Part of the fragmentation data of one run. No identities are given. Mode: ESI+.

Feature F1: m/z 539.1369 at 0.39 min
441.167 (100), 442.170 (28), 443.168 (11), 539.134 (11), 537.235 (8), 331.152 (7), 136.929 (4)

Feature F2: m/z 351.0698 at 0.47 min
351.069 (100), 253.105 (60), 131.070 (39), 105.034 (28), 235.096 (15), 254.109 (11), 349.091 (7), 349.158 (5), 349.127 (5), 103.076 (5), 113.061 (4), 123.044 (4), 270.133 (3), 207.097 (3)

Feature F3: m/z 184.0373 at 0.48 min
184.036 (100), 156.138 (13), 72.080 (13), 167.100 (8), 131.083 (5), 123.114 (4), 71.891 (3), 123.077 (3), 174.102 (3), 108.053 (3), 125.987 (3), 143.068 (3), 85.031 (3), 141.964 (3)

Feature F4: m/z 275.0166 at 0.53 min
233.129 (100), 275.017 (49), 233.153 (43), 117.070 (37), 223.139 (33), 91.055 (33), 231.123 (26), 241.146 (25), 191.083 (22), 239.128 (22), 158.120 (21), 221.124 (21), 181.085 (21), 139.075 (19)

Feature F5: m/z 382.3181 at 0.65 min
183.148 (100), 156.138 (17), 184.152 (13)

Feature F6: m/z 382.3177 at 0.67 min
183.149 (100), 156.138 (23), 184.151 (13)

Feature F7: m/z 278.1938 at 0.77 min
278.192 (100), 233.132 (37), 117.070 (8), 105.070 (7), 91.055 (6), 234.135 (6), 191.085 (5), 155.085 (3), 205.099 (2), 218.108 (2), 179.084 (2), 129.069 (1)

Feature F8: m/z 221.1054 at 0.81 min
87.046 (100), 105.069 (55), 205.137 (54), 175.076 (35), 179.142 (32), 145.101 (29), 203.142 (29), 184.101 (26), 185.138 (25), 157.118 (25), 150.097 (21), 180.059 (18)

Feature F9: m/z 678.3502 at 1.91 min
313.176 (100), 105.032 (76), 295.163 (63), 267.172 (57), 495.236 (56), 331.191 (56), 435.217 (39), 285.182 (39), 373.196 (29), 643.309 (25), 417.202 (25), 496.238 (24), 391.208 (22), 314.181 (21)

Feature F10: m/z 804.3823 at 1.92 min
88.076 (100), 804.379 (17), 89.079 (6), 295.168 (4)

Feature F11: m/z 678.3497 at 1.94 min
313.178 (100), 105.034 (89), 295.167 (60), 267.173 (56), 331.189 (47), 495.237 (41), 435.214 (37), 285.179 (35), 314.182 (31), 373.197 (23), 391.213 (23), 417.203 (21), 513.242 (16), 583.291 (15)

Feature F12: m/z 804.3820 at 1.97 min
88.076 (100), 804.377 (27), 295.164 (7), 355.192 (5), 89.080 (4), 373.193 (3)

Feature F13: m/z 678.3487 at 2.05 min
261.162 (100), 279.174 (88), 461.232 (80), 105.033 (40), 462.234 (37), 262.166 (33), 313.177 (28), 280.175 (26), 321.184 (21), 443.220 (20), 267.173 (19), 401.214 (17), 295.169 (17), 297.184 (16)

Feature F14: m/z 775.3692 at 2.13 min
295.168 (100), 124.039 (62), 105.034 (61), 418.199 (45), 277.158 (43), 478.219 (37), 313.179 (28), 775.364 (24), 267.174 (23), 436.204 (21), 720.289 (20), 106.029 (19), 355.189 (18), 400.189 (17)

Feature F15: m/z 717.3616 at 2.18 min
313.177 (100), 295.167 (87), 105.033 (65), 355.189 (34), 373.201 (34), 331.188 (27), 267.172 (25), 285.182 (22), 277.158 (20), 643.308 (17), 401.233 (16), 495.234 (15), 521.279 (15), 625.303 (15)

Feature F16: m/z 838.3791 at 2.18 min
780.319 (100), 781.325 (51), 720.302 (49), 838.372 (32), 124.038 (20), 105.033 (20), 295.167 (19), 598.270 (15), 538.238 (15), 721.313 (14), 478.222 (11), 496.223 (10), 556.250 (10), 660.272 (10)

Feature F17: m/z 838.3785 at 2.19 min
780.321 (100), 781.323 (42), 838.374 (40), 720.295 (32), 105.034 (15), 124.038 (12), 295.168 (12), 598.264 (11), 782.328 (10), 538.235 (10), 721.299 (10), 556.256 (8), 478.222 (8), 660.283 (7)

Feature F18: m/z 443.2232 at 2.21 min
261.161 (100), 279.171 (68), 262.168 (20), 105.034 (17), 401.209 (13), 443.220 (12), 321.185 (11), 280.175 (10), 171.117 (7), 322.184 (7), 251.180 (6), 383.189 (5), 281.183 (4)

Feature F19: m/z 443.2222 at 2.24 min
261.162 (100), 279.172 (61), 262.162 (20), 401.210 (14), 443.218 (13), 105.032 (12), 321.182 (11), 280.176 (9), 322.188 (5), 383.196 (5), 171.115 (5)

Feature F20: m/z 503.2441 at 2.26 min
279.173 (100), 261.162 (89), 321.183 (59), 280.176 (36), 401.211 (35), 443.225 (34), 322.190 (19), 262.167 (18), 402.212 (15), 444.227 (12), 105.034 (12), 313.179 (11), 295.164 (5), 383.198 (5)

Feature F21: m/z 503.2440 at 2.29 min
279.173 (100), 261.162 (83), 321.184 (47), 443.221 (40), 401.212 (36), 262.166 (21), 280.176 (17), 322.183 (13), 105.034 (12), 444.224 (9), 402.207 (9), 313.174 (7), 171.118 (6), 383.198 (4)

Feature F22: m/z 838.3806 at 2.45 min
780.322 (100), 781.324 (47), 720.298 (39), 838.369 (39), 124.040 (18), 295.166 (18), 598.259 (17), 721.306 (15), 105.033 (13), 538.241 (11), 556.253 (11), 478.218 (11), 418.203 (10), 660.284 (7)

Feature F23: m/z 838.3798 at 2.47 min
780.320 (100), 781.325 (47), 838.376 (39), 720.302 (32), 124.039 (17), 721.304 (15), 782.323 (13), 295.169 (11), 598.256 (11), 478.222 (10), 105.034 (8), 418.201 (8), 660.279 (8), 556.249 (7)

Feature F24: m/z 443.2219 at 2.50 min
261.164 (100), 279.172 (60), 262.166 (21), 105.033 (16), 443.219 (13), 280.175 (11), 321.182 (10), 401.210 (8), 171.115 (8), 322.187 (6), 383.195 (6), 246.137 (4), 251.176 (3), 402.215 (3)

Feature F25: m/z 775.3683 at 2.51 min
295.169 (100), 124.039 (85), 105.034 (73), 418.198 (61), 313.178 (52), 720.304 (48), 775.363 (46), 277.159 (38), 436.211 (34), 478.218 (33), 106.029 (31), 496.230 (25), 618.270 (24), 267.173 (24)

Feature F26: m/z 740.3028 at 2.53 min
740.297 (100), 124.039 (82), 105.033 (63), 295.168 (49), 679.282 (39), 436.208 (34), 678.291 (34), 313.178 (31), 738.312 (30), 618.267 (26), 267.172 (24), 418.206 (23), 496.229 (22), 296.171 (21)

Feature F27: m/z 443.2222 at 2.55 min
261.163 (100), 279.173 (51), 262.165 (26), 105.032 (19), 321.181 (13), 280.177 (10), 401.211 (9), 251.178 (6), 383.195 (6), 171.114 (5), 322.188 (5), 402.216 (4)

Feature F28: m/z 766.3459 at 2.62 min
124.039 (100), 295.167 (96), 313.177 (74), 706.321 (65), 105.033 (64), 436.209 (54), 584.280 (49), 418.200 (44), 766.340 (40), 277.157 (37), 524.262 (36), 106.028 (33), 506.252 (31), 267.172 (27)

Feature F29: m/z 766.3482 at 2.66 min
124.039 (100), 295.168 (83), 105.033 (62), 706.323 (57), 436.210 (56), 313.179 (56), 418.200 (43), 584.286 (42), 766.341 (36), 267.172 (35), 524.263 (34), 707.324 (29), 277.158 (25), 106.030 (25)

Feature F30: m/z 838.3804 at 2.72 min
780.321 (100), 781.326 (51), 720.300 (45), 838.375 (39), 124.039 (19), 295.170 (18), 538.243 (17), 105.034 (16), 721.303 (15), 598.259 (15), 478.221 (14), 782.324 (11), 556.252 (11), 660.276 (10)

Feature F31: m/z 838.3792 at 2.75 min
780.321 (100), 781.323 (45), 720.302 (41), 838.376 (34), 295.166 (23), 598.263 (19), 721.306 (19), 105.032 (15), 124.038 (15), 478.222 (14), 556.249 (14), 538.246 (13), 418.201 (11), 277.158 (10)

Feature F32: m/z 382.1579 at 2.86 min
124.039 (100), 106.028 (20), 277.154 (12), 292.123 (12), 295.167 (8), 249.165 (7), 125.040 (6), 267.172 (5), 301.128 (5), 278.156 (4)

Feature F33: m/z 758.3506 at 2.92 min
700.295 (100), 756.288 (67), 295.170 (36), 701.306 (34), 105.033 (29), 267.171 (25), 124.041 (25), 311.162 (24), 283.169 (21), 277.158 (20), 337.178 (17), 285.182 (15), 187.108 (12), 106.027 (12)

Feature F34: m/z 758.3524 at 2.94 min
700.294 (100), 756.299 (80), 124.039 (73), 701.297 (33), 277.154 (22), 758.348 (22), 105.034 (20), 106.028 (18), 267.171 (14), 337.175 (14), 574.247 (14), 557.230 (13), 452.204 (13), 285.181 (12)

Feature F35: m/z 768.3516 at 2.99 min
124.039 (100), 295.168 (82), 436.211 (62), 313.178 (60), 105.034 (58), 706.320 (50), 418.200 (46), 267.173 (41), 584.284 (41), 766.339 (34), 524.263 (33), 106.030 (33), 707.324 (32), 277.157 (27)

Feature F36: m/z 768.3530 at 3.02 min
124.039 (100), 295.168 (74), 436.211 (64), 105.033 (60), 313.178 (59), 706.321 (48), 418.200 (44), 267.173 (37), 584.284 (35), 707.323 (33), 524.261 (30), 766.339 (29), 106.030 (27), 277.157 (23)

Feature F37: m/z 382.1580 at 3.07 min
124.039 (100), 106.030 (19), 292.124 (15), 295.167 (11), 277.157 (10), 125.042 (7), 249.168 (4), 278.159 (4), 296.168 (3), 207.115 (3)

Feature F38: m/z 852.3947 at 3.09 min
794.334 (100), 852.391 (41), 734.313 (40), 795.352 (35), 295.167 (26), 124.039 (25), 735.316 (20), 763.316 (18), 105.034 (16), 612.284 (14), 766.346 (12), 764.308 (11), 277.163 (10), 674.291 (10)

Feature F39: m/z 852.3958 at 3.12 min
794.339 (100), 795.337 (38), 124.039 (37), 734.320 (27), 766.345 (24), 763.296 (16), 735.327 (15), 105.034 (15), 295.165 (14), 418.201 (13), 612.275 (13), 764.322 (11), 478.219 (10), 277.153 (9)

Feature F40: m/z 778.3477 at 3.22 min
124.039 (100), 295.168 (99), 105.033 (75), 313.178 (67), 718.322 (58), 418.199 (58), 436.211 (55), 277.157 (45), 267.173 (39), 778.343 (36), 536.262 (31), 596.284 (27), 719.323 (26), 106.029 (25)

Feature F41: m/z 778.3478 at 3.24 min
295.168 (100), 124.039 (78), 105.034 (68), 313.179 (59), 436.211 (52), 718.321 (46), 277.157 (43), 418.199 (42), 267.173 (38), 355.190 (28), 536.264 (25), 778.344 (24), 337.177 (23), 596.284 (21)

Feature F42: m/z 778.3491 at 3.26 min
295.168 (100), 277.157 (59), 105.033 (55), 313.178 (52), 355.188 (47), 124.039 (43), 718.320 (38), 436.210 (33), 337.179 (33), 267.173 (32), 457.221 (31), 415.210 (30), 397.198 (29), 418.199 (28)

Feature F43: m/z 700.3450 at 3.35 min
124.039 (100), 295.167 (94), 640.274 (89), 642.288 (72), 418.200 (66), 598.262 (53), 478.220 (45), 538.242 (45), 277.157 (42), 267.172 (38), 313.177 (28), 436.210 (27), 641.276 (26), 279.173 (25)

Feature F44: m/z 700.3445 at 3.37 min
124.039 (100), 295.168 (90), 640.273 (87), 642.290 (76), 418.200 (65), 598.266 (46), 478.220 (45), 277.156 (44), 538.241 (43), 641.277 (34), 267.173 (33), 313.177 (28), 436.210 (24), 279.173 (24)

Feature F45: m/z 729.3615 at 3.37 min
642.290 (100), 124.038 (44), 295.167 (42), 313.178 (41), 643.294 (40), 279.173 (34), 105.033 (19), 297.182 (18), 267.173 (17), 373.203 (16), 355.188 (15), 399.216 (14), 277.155 (12), 522.253 (12)

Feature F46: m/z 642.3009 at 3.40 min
279.175 (100), 124.040 (95), 642.295 (57), 297.185 (49), 251.179 (23), 522.249 (18), 399.216 (18), 339.195 (17), 280.177 (16), 269.189 (16), 420.216 (14), 540.259 (12), 402.205 (11), 480.237 (10)

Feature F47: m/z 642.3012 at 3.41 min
279.175 (100), 124.040 (71), 297.185 (48), 642.294 (47), 251.179 (23), 269.190 (16), 339.195 (16), 399.216 (15), 280.177 (15), 522.249 (15), 420.216 (14), 540.260 (11), 402.206 (11), 480.238 (10)

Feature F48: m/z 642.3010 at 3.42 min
279.175 (100), 124.040 (90), 642.295 (60), 297.185 (52), 522.250 (25), 251.179 (24), 399.216 (22), 339.195 (20), 269.189 (16), 280.177 (16), 420.217 (15), 540.258 (14), 402.206 (12), 480.237 (12)

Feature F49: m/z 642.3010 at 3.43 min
279.175 (100), 124.041 (89), 642.295 (60), 297.185 (49), 522.250 (23), 251.179 (23), 399.217 (21), 339.195 (18), 280.177 (16), 269.190 (16), 420.216 (14), 540.260 (13), 402.205 (12), 480.238 (11)

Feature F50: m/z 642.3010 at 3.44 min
279.175 (100), 124.040 (95), 642.295 (56), 297.185 (50), 251.179 (23), 522.250 (18), 399.216 (18), 339.195 (17), 280.177 (16), 269.189 (16), 420.216 (14), 540.259 (12), 402.206 (11), 480.238 (10)

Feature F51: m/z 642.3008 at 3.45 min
279.175 (100), 124.040 (93), 642.293 (55), 297.184 (48), 251.179 (22), 522.248 (18), 399.216 (18), 339.195 (17), 269.189 (16), 280.177 (16), 420.217 (13), 540.259 (12), 402.205 (11), 480.237 (10)

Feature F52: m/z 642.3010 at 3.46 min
279.175 (100), 124.040 (98), 297.184 (51), 642.293 (43), 251.179 (25), 269.189 (17), 339.194 (17), 280.177 (16), 399.216 (15), 522.248 (14), 420.216 (13), 402.205 (10), 540.258 (10), 480.237 (10)

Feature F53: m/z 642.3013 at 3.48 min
279.175 (100), 124.040 (74), 642.292 (57), 297.184 (49), 251.178 (23), 522.248 (18), 339.194 (17), 399.215 (16), 269.189 (16), 280.177 (15), 420.215 (14), 540.259 (12), 402.205 (11), 480.237 (10)

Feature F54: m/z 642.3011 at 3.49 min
279.175 (100), 124.040 (92), 642.294 (55), 297.184 (49), 251.179 (23), 522.248 (17), 399.216 (17), 339.194 (17), 280.177 (16), 269.189 (16), 420.216 (14), 540.259 (12), 402.205 (11), 480.237 (10)

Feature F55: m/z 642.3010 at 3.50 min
279.175 (100), 124.040 (81), 642.295 (54), 297.185 (50), 522.249 (22), 251.179 (22), 399.216 (20), 339.194 (19), 269.189 (16), 280.177 (16), 420.216 (15), 540.259 (13), 402.205 (12), 480.237 (11)

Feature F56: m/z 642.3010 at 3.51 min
279.175 (100), 124.040 (88), 642.293 (50), 297.185 (48), 251.179 (24), 269.189 (17), 399.216 (16), 339.194 (16), 522.248 (16), 280.177 (16), 420.216 (13), 540.258 (11), 402.205 (11), 480.237 (10)

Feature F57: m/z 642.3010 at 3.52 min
279.175 (100), 124.041 (97), 297.185 (48), 642.294 (43), 251.179 (24), 269.190 (18), 280.177 (16), 339.195 (16), 399.216 (15), 522.249 (14), 420.216 (13), 402.205 (11), 540.260 (11), 480.238 (10)

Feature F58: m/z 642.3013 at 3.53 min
279.175 (100), 124.041 (99), 297.185 (52), 642.293 (43), 251.179 (25), 269.189 (17), 339.194 (16), 280.177 (16), 399.216 (16), 522.250 (14), 420.217 (14), 540.259 (11), 402.206 (10), 480.237 (10)

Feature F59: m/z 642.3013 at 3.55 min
279.175 (100), 124.041 (81), 297.185 (49), 642.293 (47), 251.179 (23), 339.195 (17), 399.216 (17), 522.249 (16), 269.190 (16), 280.177 (16), 420.216 (14), 540.259 (11), 402.206 (11), 480.238 (10)

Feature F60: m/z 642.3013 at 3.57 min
279.176 (100), 124.041 (93), 642.295 (56), 297.185 (53), 251.179 (24), 522.250 (20), 399.217 (18), 339.195 (17), 269.190 (16), 280.177 (16), 420.216 (14), 540.260 (12), 402.206 (12), 480.239 (11)

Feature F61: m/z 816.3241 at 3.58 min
816.322 (100), 124.037 (3), 295.162 (3), 756.296 (3), 734.327 (2), 757.300 (2), 106.047 (1), 664.282 (1), 400.192 (1), 106.029 (1), 109.104 (1), 171.116 (1), 634.261 (1), 706.268 (1)

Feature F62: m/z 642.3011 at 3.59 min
279.175 (100), 124.041 (93), 642.294 (54), 297.185 (50), 251.179 (23), 522.248 (20), 339.195 (17), 399.216 (17), 269.190 (16), 280.177 (16), 420.217 (14), 540.259 (11), 402.206 (11), 480.238 (11)

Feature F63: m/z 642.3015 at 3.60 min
279.176 (100), 124.041 (96), 297.185 (54), 642.294 (41), 251.179 (25), 269.190 (17), 339.195 (16), 280.177 (16), 522.249 (15), 399.217 (15), 420.216 (13), 540.260 (10), 402.206 (10), 480.237 (10)

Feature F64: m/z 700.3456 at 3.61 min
642.289 (100), 640.273 (55), 124.039 (54), 295.167 (45), 598.263 (35), 643.295 (35), 418.199 (34), 538.242 (30), 478.221 (24), 279.173 (21), 641.277 (21), 277.158 (20), 267.174 (18), 313.179 (14)

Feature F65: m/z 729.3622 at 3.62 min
642.292 (100), 124.039 (39), 643.294 (34), 279.173 (27), 297.182 (19), 399.217 (14), 295.168 (13), 522.247 (12), 277.156 (9), 582.266 (8), 267.175 (7), 280.176 (7), 644.302 (6), 313.175 (6)

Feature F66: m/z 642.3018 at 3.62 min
279.176 (100), 124.041 (90), 297.185 (52), 642.294 (45), 251.179 (25), 269.189 (17), 399.216 (16), 339.195 (16), 522.250 (15), 280.177 (15), 420.217 (13), 402.206 (11), 540.260 (11), 480.238 (10)

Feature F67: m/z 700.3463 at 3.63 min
642.290 (100), 124.040 (44), 643.292 (40), 279.172 (26), 640.274 (25), 295.166 (19), 418.198 (15), 478.221 (14), 598.264 (13), 399.216 (12), 297.183 (12), 641.278 (11), 538.241 (10), 522.244 (10)

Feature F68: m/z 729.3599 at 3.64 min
642.290 (100), 124.040 (42), 643.294 (40), 279.173 (31), 297.184 (18), 295.167 (15), 522.251 (13), 399.215 (12), 339.193 (12), 402.205 (9), 277.158 (9), 251.179 (7), 106.029 (7), 280.176 (6)

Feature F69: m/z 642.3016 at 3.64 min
279.175 (100), 124.041 (95), 297.185 (54), 642.294 (41), 251.179 (26), 269.189 (17), 339.195 (17), 280.177 (16), 399.216 (16), 522.250 (15), 420.217 (13), 540.260 (11), 402.206 (11), 480.237 (10)

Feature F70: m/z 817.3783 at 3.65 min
295.170 (100), 277.157 (62), 762.332 (42), 88.078 (39), 762.314 (37), 355.186 (36), 598.261 (34), 460.209 (33), 124.040 (26), 235.112 (25), 400.183 (24), 478.216 (18), 309.191 (17), 418.185 (17)

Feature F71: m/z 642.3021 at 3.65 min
279.175 (100), 124.041 (93), 297.185 (57), 642.294 (42), 251.179 (26), 269.189 (17), 339.195 (16), 280.177 (16), 399.216 (15), 522.249 (15), 420.217 (13), 540.260 (11), 402.206 (10), 480.238 (10)

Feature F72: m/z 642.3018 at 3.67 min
279.176 (100), 124.041 (75), 297.185 (57), 642.295 (54), 251.179 (24), 522.249 (20), 399.217 (19), 339.195 (17), 269.189 (17), 280.178 (15), 420.217 (14), 540.259 (12), 402.206 (11), 480.237 (11)

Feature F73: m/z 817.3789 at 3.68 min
817.378 (100), 295.170 (39), 277.166 (27), 598.270 (20), 178.123 (20), 313.180 (17), 176.067 (16), 418.208 (14), 400.187 (14), 267.174 (12), 355.186 (12), 124.043 (12), 460.222 (11), 173.075 (11)

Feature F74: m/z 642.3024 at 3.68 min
279.176 (100), 124.041 (93), 297.185 (56), 642.294 (42), 251.179 (26), 269.190 (18), 280.177 (16), 339.195 (16), 522.249 (16), 399.217 (15), 420.217 (14), 402.206 (11), 540.259 (11), 480.238 (10)

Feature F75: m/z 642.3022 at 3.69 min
279.176 (100), 124.041 (93), 297.185 (56), 642.294 (41), 251.179 (26), 269.189 (18), 522.250 (17), 280.177 (17), 339.196 (16), 399.217 (16), 420.217 (14), 540.260 (11), 402.206 (11), 480.238 (10)

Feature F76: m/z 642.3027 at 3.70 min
279.176 (100), 124.041 (90), 297.185 (59), 642.294 (52), 251.179 (26), 522.250 (26), 399.217 (22), 339.195 (19), 280.177 (17), 269.189 (17), 420.217 (15), 540.260 (15), 402.206 (13), 480.238 (12)

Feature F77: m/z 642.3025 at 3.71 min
279.176 (100), 124.041 (93), 297.186 (57), 642.295 (40), 251.179 (27), 269.190 (17), 280.177 (17), 522.250 (17), 339.195 (16), 399.217 (16), 420.217 (14), 540.260 (11), 402.206 (11), 480.238 (10)

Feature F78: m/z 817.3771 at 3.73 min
295.166 (100), 277.153 (78), 817.367 (67), 105.033 (58), 520.245 (45), 762.305 (40), 313.180 (35), 124.035 (34), 400.180 (32), 419.208 (32), 642.286 (30), 278.163 (27), 176.066 (25), 459.210 (25)

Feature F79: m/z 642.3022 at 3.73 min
279.176 (100), 124.041 (94), 297.186 (57), 642.295 (41), 251.180 (25), 269.190 (17), 280.177 (16), 522.251 (16), 339.195 (16), 399.217 (16), 420.218 (13), 540.261 (11), 402.207 (11), 480.238 (10)

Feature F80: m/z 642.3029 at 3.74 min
279.176 (100), 124.041 (95), 297.186 (57), 642.295 (41), 251.179 (27), 269.189 (17), 339.195 (16), 522.250 (16), 399.217 (16), 280.177 (16), 420.217 (14), 540.259 (11), 402.206 (10), 480.238 (10)

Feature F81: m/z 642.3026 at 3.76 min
279.176 (100), 124.041 (89), 297.186 (54), 642.295 (52), 251.179 (24), 522.250 (20), 399.217 (18), 339.195 (17), 269.189 (16), 280.178 (16), 420.217 (14), 540.260 (12), 402.207 (11), 480.239 (11)

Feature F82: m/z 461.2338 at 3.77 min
261.163 (100), 461.229 (75), 279.171 (58), 301.175 (41), 105.034 (31), 262.169 (28), 227.143 (18), 280.176 (11), 171.115 (10), 311.157 (8), 241.165 (8), 259.170 (7), 181.085 (7), 235.154 (7)

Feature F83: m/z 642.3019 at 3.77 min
279.176 (100), 124.041 (94), 642.295 (55), 297.185 (52), 251.179 (23), 522.251 (19), 399.217 (18), 339.195 (17), 280.178 (16), 269.190 (16), 420.218 (14), 540.261 (12), 402.207 (11), 480.239 (11)

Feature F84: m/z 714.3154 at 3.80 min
261.163 (100), 461.233 (87), 279.173 (83), 321.185 (23), 124.039 (22), 714.310 (22), 443.221 (16), 295.168 (14), 159.118 (13), 105.033 (13), 297.185 (13), 401.210 (13), 277.158 (13), 171.116 (13)

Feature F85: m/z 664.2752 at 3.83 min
664.271 (100), 309.146 (17), 279.176 (7), 604.255 (7), 327.156 (7), 124.043 (5), 281.155 (3), 467.209 (3), 197.132 (3), 299.159 (3), 105.036 (2), 297.180 (2), 146.022 (2), 541.243 (2)

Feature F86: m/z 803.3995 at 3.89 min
295.169 (100), 803.392 (81), 124.038 (67), 277.156 (57), 748.339 (49), 313.180 (47), 102.091 (44), 105.036 (42), 478.222 (41), 418.202 (36), 436.212 (35), 267.172 (31), 106.028 (30), 746.321 (27)

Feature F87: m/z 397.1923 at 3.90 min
295.169 (100), 105.034 (57), 277.159 (43), 313.179 (42), 355.193 (36), 296.174 (26), 337.177 (23), 267.176 (22), 373.197 (14), 278.159 (14), 319.174 (12), 249.162 (12), 285.185 (12), 379.297 (11)

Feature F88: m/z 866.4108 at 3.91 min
808.353 (100), 809.356 (45), 748.333 (38), 866.404 (33), 105.033 (25), 124.040 (20), 749.336 (15), 295.168 (13), 626.294 (11), 277.160 (10), 418.199 (10), 810.356 (9), 566.276 (7), 355.189 (7)

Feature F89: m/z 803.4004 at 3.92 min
295.169 (100), 124.039 (74), 418.199 (67), 748.334 (66), 277.158 (64), 105.032 (62), 102.092 (45), 267.173 (43), 436.212 (42), 313.180 (41), 803.401 (40), 478.222 (32), 566.276 (32), 626.295 (27)

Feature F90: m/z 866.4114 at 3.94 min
808.353 (100), 809.357 (46), 866.408 (34), 748.338 (30), 295.168 (19), 124.039 (18), 626.297 (16), 749.336 (13), 105.034 (12), 418.201 (9), 566.273 (8), 106.029 (8), 810.355 (8), 478.220 (8)

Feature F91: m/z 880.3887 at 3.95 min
822.335 (100), 823.334 (41), 880.387 (38), 762.315 (29), 598.269 (15), 520.234 (14), 580.254 (13), 277.160 (12), 105.034 (12), 124.037 (12), 763.314 (11), 478.220 (10), 640.292 (10), 460.204 (8)

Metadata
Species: Euphorbia peplus
Acquired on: Maxis II q-TOF
Preparation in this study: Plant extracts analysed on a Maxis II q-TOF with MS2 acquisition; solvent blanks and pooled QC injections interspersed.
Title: Various plant parts
